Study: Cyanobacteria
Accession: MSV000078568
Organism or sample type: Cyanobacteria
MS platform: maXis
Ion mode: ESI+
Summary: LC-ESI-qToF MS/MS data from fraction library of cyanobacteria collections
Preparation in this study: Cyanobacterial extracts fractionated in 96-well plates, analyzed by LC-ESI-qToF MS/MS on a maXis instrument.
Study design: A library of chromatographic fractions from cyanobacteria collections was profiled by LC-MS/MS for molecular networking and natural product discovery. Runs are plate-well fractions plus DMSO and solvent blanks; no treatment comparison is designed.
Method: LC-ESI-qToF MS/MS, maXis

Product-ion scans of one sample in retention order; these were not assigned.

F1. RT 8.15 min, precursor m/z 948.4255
{"peaks": {"206.1084": 6, "226.9507": 11, "338.2640": 5, "368.1788": 6, "389.2605": 6, "495.3733": 7, "575.8707": 7, "673.2916": 8, "752.2789": 6, "835.3401": 6, "848.3374": 8, "849.3560": 8, "851.3465": 6, "886.4323": 14, "887.4416": 8, "904.3877": 7, "930.4210": 10, "948.4260": 100}}

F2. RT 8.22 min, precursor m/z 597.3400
{"peaks": {"131.0813": 1, "173.0612": 1, "215.0670": 1, "219.1717": 1, "257.1057": 1, "260.0755": 1, "293.1559": 1, "347.1525": 1, "352.9100": 1, "356.2076": 1, "485.2212": 2, "499.0969": 1, "525.2462": 1, "535.4546": 1, "537.3766": 1, "581.3140": 1, "595.3466": 2, "597.3405": 100}}

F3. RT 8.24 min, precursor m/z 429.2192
{"peaks": {"84.1077": 5, "96.9802": 5, "123.0623": 5, "139.1162": 4, "145.0558": 5, "226.9513": 11, "239.0233": 5, "292.9310": 5, "346.1534": 5, "361.6820": 5, "365.2751": 5, "374.2140": 5, "388.2876": 5, "407.2078": 7, "410.2720": 5, "423.7392": 5, "427.2975": 17, "429.2182": 100}}

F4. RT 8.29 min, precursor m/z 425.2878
{"peaks": {"153.0930": 6, "243.0710": 6, "288.9224": 13, "307.1253": 8, "311.2018": 6, "327.1284": 7, "327.2272": 8, "332.0745": 6, "373.2794": 6, "383.2561": 9, "388.6645": 6, "394.9988": 6, "399.6758": 6, "403.8441": 6, "411.3614": 7, "419.7426": 7, "423.4581": 6, "425.2896": 100}}

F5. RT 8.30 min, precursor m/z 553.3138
{"peaks": {"172.0496": 8, "186.1136": 9, "188.0435": 12, "219.1012": 7, "223.1405": 9, "225.1069": 7, "229.0925": 8, "279.1727": 10, "292.1348": 7, "319.1759": 8, "441.1888": 10, "441.3372": 8, "505.2112": 7, "514.2195": 7, "525.3535": 7, "551.2652": 22, "551.3622": 9, "553.3143": 100}}

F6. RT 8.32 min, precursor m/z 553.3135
{"peaks": {"157.0356": 2, "158.9628": 2, "159.0345": 2, "161.1320": 2, "195.0890": 2, "216.7539": 2, "243.1176": 2, "373.1372": 2, "418.8806": 3, "471.3383": 2, "533.2651": 2, "535.7313": 2, "537.2247": 2, "550.6006": 2, "551.2642": 5, "551.3054": 3, "551.3569": 3, "553.3141": 100}}

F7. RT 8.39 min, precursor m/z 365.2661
{"peaks": {"110.0319": 9, "145.1015": 6, "149.0926": 22, "193.1235": 7, "221.1515": 8, "222.1604": 25, "237.1467": 9, "251.1592": 7, "252.8796": 8, "263.1624": 90, "264.1662": 24, "291.1953": 6, "320.2716": 7, "347.2596": 14, "348.2449": 7, "348.2685": 10, "363.1517": 6, "365.2665": 100}}

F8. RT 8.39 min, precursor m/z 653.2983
{"peaks": {"134.9257": 11, "282.2271": 10, "451.2297": 11, "491.2096": 13, "503.2515": 17, "545.2606": 16, "547.2535": 19, "548.2753": 17, "549.2731": 17, "561.2499": 17, "575.2654": 49, "576.2713": 35, "585.2521": 14, "617.2884": 24, "635.2900": 45, "636.2927": 23, "651.2524": 13, "653.2995": 100}}

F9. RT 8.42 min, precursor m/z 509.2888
{"peaks": {"121.1012": 7, "161.0993": 7, "179.0660": 7, "182.0557": 6, "191.1484": 6, "206.9298": 6, "233.2228": 6, "239.9724": 10, "241.1422": 9, "270.3263": 7, "306.8886": 6, "322.1805": 7, "364.2040": 9, "398.1679": 12, "473.2504": 7, "487.7899": 8, "507.2798": 8, "509.2893": 100}}

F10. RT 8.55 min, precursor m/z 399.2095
{"peaks": {"130.0785": 8, "147.1148": 6, "156.1416": 7, "175.1436": 6, "207.0612": 5, "219.0157": 7, "221.9412": 7, "229.0955": 7, "245.2415": 8, "293.0880": 9, "303.1277": 5, "311.1106": 8, "331.1830": 6, "333.9812": 6, "339.9539": 6, "353.1047": 8, "357.1512": 7, "399.2111": 100}}

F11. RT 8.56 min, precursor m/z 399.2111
{"peaks": {"137.1306": 2, "172.1357": 2, "173.0984": 2, "175.1514": 2, "189.0354": 2, "201.1250": 1, "205.0187": 1, "231.0926": 2, "232.9278": 2, "297.2363": 2, "320.1400": 2, "321.1021": 2, "330.0829": 2, "335.2589": 2, "348.1856": 2, "380.8029": 2, "381.3507": 2, "399.2117": 100}}

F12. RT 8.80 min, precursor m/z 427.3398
{"peaks": {"85.0339": 8, "169.1023": 9, "173.1582": 8, "223.9410": 8, "257.2443": 9, "288.9212": 9, "294.2282": 9, "295.2453": 8, "298.9739": 8, "313.2063": 18, "314.2108": 8, "360.2420": 8, "384.2127": 8, "386.7055": 9, "386.8033": 8, "390.3339": 11, "397.2329": 9, "427.3390": 100}}

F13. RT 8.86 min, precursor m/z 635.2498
{"peaks": {"226.9506": 9, "458.2515": 7, "472.2313": 6, "476.2159": 6, "489.2489": 6, "499.2032": 19, "500.2175": 16, "503.2365": 7, "504.2507": 15, "505.2535": 8, "530.2241": 5, "548.2415": 39, "549.2443": 10, "550.2509": 7, "561.2550": 6, "633.2353": 6, "633.4252": 9, "635.2488": 100}}

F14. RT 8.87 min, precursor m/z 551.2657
{"peaks": {"140.9552": 9, "215.0077": 8, "267.9941": 10, "332.0664": 8, "423.1488": 8, "433.2502": 8, "461.1955": 16, "473.7682": 8, "476.2200": 19, "476.4186": 8, "477.2292": 12, "493.5319": 8, "503.2379": 30, "504.2513": 11, "518.3459": 11, "521.2452": 11, "549.2479": 100, "551.2641": 18}}

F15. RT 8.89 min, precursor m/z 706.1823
{"peaks": {"133.1031": 6, "158.9665": 12, "167.0766": 8, "217.1962": 6, "226.9563": 7, "243.9509": 9, "271.2065": 7, "275.0875": 7, "374.2292": 8, "527.8096": 6, "566.8469": 7, "582.8402": 6, "606.0955": 7, "611.2212": 7, "616.1215": 7, "663.1992": 7, "664.8915": 7, "706.1816": 100}}

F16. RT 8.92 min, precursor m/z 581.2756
{"peaks": {"247.1708": 9, "321.2799": 8, "365.6551": 10, "407.2257": 8, "421.2339": 8, "434.3198": 9, "449.2278": 13, "476.2174": 15, "477.2681": 11, "503.2390": 9, "504.2444": 12, "521.2571": 16, "522.2552": 12, "549.2473": 50, "550.2576": 31, "553.2778": 13, "579.2413": 15, "581.2753": 100}}

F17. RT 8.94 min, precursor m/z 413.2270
{"peaks": {"70.0503": 7, "123.0841": 6, "193.1004": 7, "195.0299": 7, "211.0658": 8, "213.1701": 7, "261.1542": 7, "281.1736": 7, "288.9316": 9, "297.1003": 8, "320.8443": 6, "336.0379": 6, "368.1780": 12, "371.1741": 9, "373.6780": 8, "401.2115": 8, "411.3114": 8, "413.2259": 100}}

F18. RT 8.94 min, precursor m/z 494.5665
{"peaks": {"165.0732": 6, "174.1462": 8, "220.9394": 6, "224.2142": 7, "226.9551": 7, "240.0976": 9, "242.2734": 7, "288.9163": 10, "333.6891": 7, "348.6822": 7, "361.6810": 7, "382.0842": 7, "414.2387": 7, "424.1314": 10, "470.2138": 7, "473.3390": 9, "492.5391": 7, "494.5626": 100}}

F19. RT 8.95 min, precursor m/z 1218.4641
{"peaks": {"163.1230": 7, "277.1471": 7, "369.1983": 6, "463.1932": 6, "487.4315": 7, "507.2825": 7, "513.2929": 7, "526.1592": 6, "533.2494": 9, "535.2673": 100, "536.2702": 52, "537.2726": 15, "538.3072": 7, "568.3392": 6, "608.8949": 7, "700.7741": 7, "988.4402": 9, "1049.6749": 6}}

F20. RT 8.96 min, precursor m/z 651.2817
{"peaks": {"491.2390": 11, "492.2463": 5, "493.2576": 2, "499.2112": 2, "501.2243": 5, "502.2284": 3, "520.2349": 2, "535.2328": 3, "536.2384": 2, "550.2561": 33, "551.2596": 20, "552.2630": 3, "563.2250": 8, "564.2258": 3, "632.3210": 2, "647.4550": 2, "648.4514": 3, "651.2805": 100}}

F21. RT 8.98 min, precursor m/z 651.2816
{"peaks": {"226.9565": 2, "473.2310": 2, "491.2429": 7, "492.2487": 4, "501.2317": 5, "502.2257": 3, "505.2258": 2, "506.2651": 2, "535.2344": 5, "536.2364": 2, "550.2568": 23, "551.2621": 10, "552.2651": 2, "563.2322": 4, "564.2869": 2, "635.2817": 2, "649.4347": 2, "651.2811": 100}}

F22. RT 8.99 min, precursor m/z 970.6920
{"peaks": {"192.1000": 6, "218.9979": 6, "226.9473": 17, "234.0376": 6, "277.7910": 8, "411.2561": 5, "434.2623": 7, "483.0929": 6, "599.3390": 6, "649.4952": 6, "698.2654": 6, "754.3222": 6, "831.5087": 6, "869.8322": 5, "954.7426": 6, "967.4890": 8, "968.4734": 6, "970.6931": 100}}

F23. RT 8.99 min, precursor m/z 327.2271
{"peaks": {"162.0729": 4, "201.0894": 4, "211.1301": 4, "215.0881": 5, "216.1167": 5, "222.0986": 8, "227.0887": 6, "228.0784": 5, "229.0835": 21, "236.0961": 8, "237.1195": 5, "251.1176": 100, "252.1174": 10, "260.1263": 12, "261.1196": 5, "273.1120": 10, "274.1404": 10, "327.2255": 22}}

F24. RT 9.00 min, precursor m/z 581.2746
{"peaks": {"159.0846": 5, "284.3200": 5, "433.2261": 6, "435.2042": 6, "442.8750": 5, "444.3941": 5, "449.2356": 8, "478.2372": 5, "487.2397": 6, "505.2600": 6, "521.2524": 8, "538.2794": 5, "549.2511": 16, "550.2469": 8, "551.2559": 7, "553.2731": 7, "554.2853": 7, "581.2762": 100}}

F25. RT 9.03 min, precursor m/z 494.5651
{"peaks": {"151.0730": 6, "162.9430": 5, "165.1145": 5, "197.1287": 5, "201.0881": 5, "219.1333": 6, "226.9471": 10, "263.1041": 5, "268.1704": 5, "269.1947": 6, "270.3125": 5, "288.9186": 7, "312.1922": 6, "389.2959": 5, "392.3100": 5, "475.3208": 5, "491.4246": 5, "494.5670": 100}}

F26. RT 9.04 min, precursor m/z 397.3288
{"peaks": {"211.1560": 9, "231.0119": 7, "231.1723": 10, "251.0185": 10, "255.2041": 7, "263.1267": 8, "271.1478": 11, "289.0777": 8, "299.1592": 7, "328.2323": 10, "329.6813": 9, "345.1617": 8, "362.1816": 10, "374.6605": 10, "379.2584": 7, "394.3618": 7, "397.3266": 100}}

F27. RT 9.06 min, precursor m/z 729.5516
{"peaks": {"226.9491": 10, "325.0829": 9, "331.2334": 9, "375.2811": 8, "417.1084": 10, "424.9076": 13, "447.1040": 8, "455.2666": 8, "521.8148": 9, "576.1624": 8, "669.3432": 10, "686.1809": 8, "695.4757": 8, "716.4565": 8, "727.4116": 12, "727.4576": 21, "727.8636": 8, "729.5473": 100}}

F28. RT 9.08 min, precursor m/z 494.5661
{"peaks": {"122.0336": 3, "184.0965": 3, "197.1526": 3, "288.9248": 10, "294.7050": 3, "296.2170": 3, "313.2906": 3, "320.2006": 3, "320.8597": 3, "340.8718": 3, "381.2967": 3, "405.7419": 3, "424.8955": 4, "433.3239": 3, "457.2606": 3, "492.4328": 3, "492.9983": 3, "494.5663": 100}}

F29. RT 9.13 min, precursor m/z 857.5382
{"peaks": {"140.0734": 3, "179.0846": 3, "226.9557": 7, "255.1284": 3, "259.1675": 9, "351.2414": 3, "377.0728": 3, "388.8885": 3, "523.3398": 3, "535.1699": 3, "592.2141": 3, "617.4278": 3, "853.5114": 4, "853.5767": 6, "854.5117": 3, "854.5979": 3, "855.5159": 7, "857.5392": 100}}

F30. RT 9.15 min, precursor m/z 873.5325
{"peaks": {"226.9527": 30, "388.2481": 9, "390.2161": 8, "430.9145": 9, "457.3025": 8, "470.3443": 9, "635.3614": 10, "673.7831": 8, "702.8686": 8, "797.4780": 10, "799.5057": 9, "805.5065": 9, "825.5167": 12, "826.4982": 13, "840.5324": 33, "841.5388": 28, "871.4970": 11, "873.5318": 100}}
